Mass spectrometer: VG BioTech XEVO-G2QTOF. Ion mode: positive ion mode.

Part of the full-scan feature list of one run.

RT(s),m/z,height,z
9,97.973,2.5e1,-
16,97.969,6.4e1,-
18,141.959,8.0e1,-
27,97.968,7.0e1,-
33,97.973,5.1e1,-
40,97.967,6.3e1,-
58,142.122,1.1e3,-
60,162.022,1.8e2,-
67,143.953,3.8e1,-
80,68.996,6.2e1,-
85,68.998,7.0e1,-
90,111.008,1.3e2,-
106,123.044,1.1e2,-
108,165.054,9.6e1,-
130,163.036,2.2e2,-
131,135.041,4.2e1,-
137,120.080,8.4e2,-
137,103.054,1.6e2,-
137,121.086,8.6e1,-
137,121.080,2.0e1,-
162,145.027,2.1e2,-
163,163.039,6.8e2,-
171,691.188,2.0e2,-
171,691.209,8.9e1,-
172,337.092,5.8e1,-
185,89.037,1.1e2,-
185,163.038,1.1e4,1
185,145.028,1.1e3,1
185,135.044,1.1e3,-
186,117.034,4.8e2,1
186,355.101,4.4e2,-
187,117.031,2.4e2,-
188,355.096,2.3e2,-
203,135.042,2.1e2,-
203,117.030,5.7e1,-
204,163.038,1.9e3,-
204,164.037,1.4e2,-
204,145.026,1.5e2,-
204,146.031,6.8e1,-
207,117.034,1.4e2,-
211,147.044,5.7e2,-
223,916.245,1.2e3,-
224,932.248,8.9e2,-
228,91.053,2.2e2,-
234,630.205,2.0e2,-
245,303.049,2.4e3,1
247,153.015,1.1e2,-
252,834.273,5.2e2,1
253,759.236,2.7e1,-
254,705.232,1.2e2,-
270,491.162,3.7e1,-
279,631.204,6.1e1,-
280,630.211,1.1e2,-
286,820.271,1.3e2,-
287,671.245,4.4e1,-
287,743.227,6.3e1,-
287,818.283,9.3e2,-
287,820.299,1.6e2,-
287,821.270,3.3e1,-
287,690.243,9.7e1,-
287,743.258,8.4e1,-
289,145.064,1.4e2,-
290,145.056,1.3e2,-
290,179.048,1.2e2,-
293,509.195,4.8e1,-
294,777.251,4.8e2,1
294,778.272,1.4e2,-
305,527.194,5.5e2,-
305,527.186,3.4e2,-
305,451.154,3.3e1,-
308,509.190,3.2e2,-
310,491.171,2.8e2,-
313,171.079,7.8e1,-
314,509.181,6.0e2,-
314,608.145,6.7e1,-
315,608.155,1.5e2,-
316,476.174,9.6e1,-
316,494.206,6.9e1,-
316,465.170,3.9e1,-
318,493.187,3.7e2,1
319,592.151,3.4e2,1
319,475.198,4.5e1,-
319,511.200,1.3e2,-
320,451.175,9.1e1,-
320,592.163,2.3e2,-
330,625.161,4.6e2,-
330,499.195,2.4e2,-
331,509.179,1.7e2,1
331,607.142,9.1e1,-
334,509.163,1.2e2,-
336,527.181,1.2e2,-
342,509.203,8.5e1,-
342,491.167,1.4e2,-
343,527.181,1.8e2,1
343,509.178,5.1e2,-
343,511.191,1.7e2,-
344,510.200,8.0e1,-
351,483.201,1.7e3,-
352,484.213,4.4e2,-
353,159.078,4.2e1,-
355,465.187,9.6e1,-
389,529.195,1.1e2,-
390,530.206,5.8e1,-
397,493.185,7.5e2,-
398,145.066,8.5e1,-
398,449.193,7.6e1,-
399,494.186,2.3e2,1
463,494.187,1.4e2,-
671,593.278,9.4e2,1
678,142.121,2.2e2,-
706,149.931,1.9e2,-
710,108.904,5.5e1,-
722,147.930,1.7e2,-
722,106.903,8.3e1,-
725,108.906,5.8e1,-
727,108.900,6.4e1,-
734,108.902,8.2e1,-
737,147.931,1.8e2,-
747,149.930,1.9e2,-
749,106.902,7.6e1,-
753,149.925,7.1e1,-
754,108.904,8.0e1,-
762,103.955,4.0e1,-
769,99.970,9.5e1,-
800,141.958,5.1e1,-
801,141.964,5.7e1,-
808,97.968,1.4e2,-
811,97.970,2.0e2,-
811,97.966,8.4e1,-
817,97.971,1.0e2,-
820,97.968,1.5e2,-
822,141.959,1.1e2,-
822,97.970,8.4e1,-
828,141.956,1.2e2,-
832,97.970,2.1e2,-
832,141.958,1.5e2,-
838,141.960,8.6e1,-
838,100.932,2.2e1,-
843,141.957,1.2e2,-
845,97.973,4.0e1,-
847,97.967,1.9e2,-
856,97.967,1.2e2,-
857,141.956,5.3e1,-
862,97.969,8.7e1,-
862,141.959,9.8e1,-
863,97.969,1.0e2,-
869,97.971,8.8e1,-
879,141.955,1.3e2,-
880,141.951,3.7e1,-
888,97.967,9.2e1,-
890,141.959,6.5e1,-
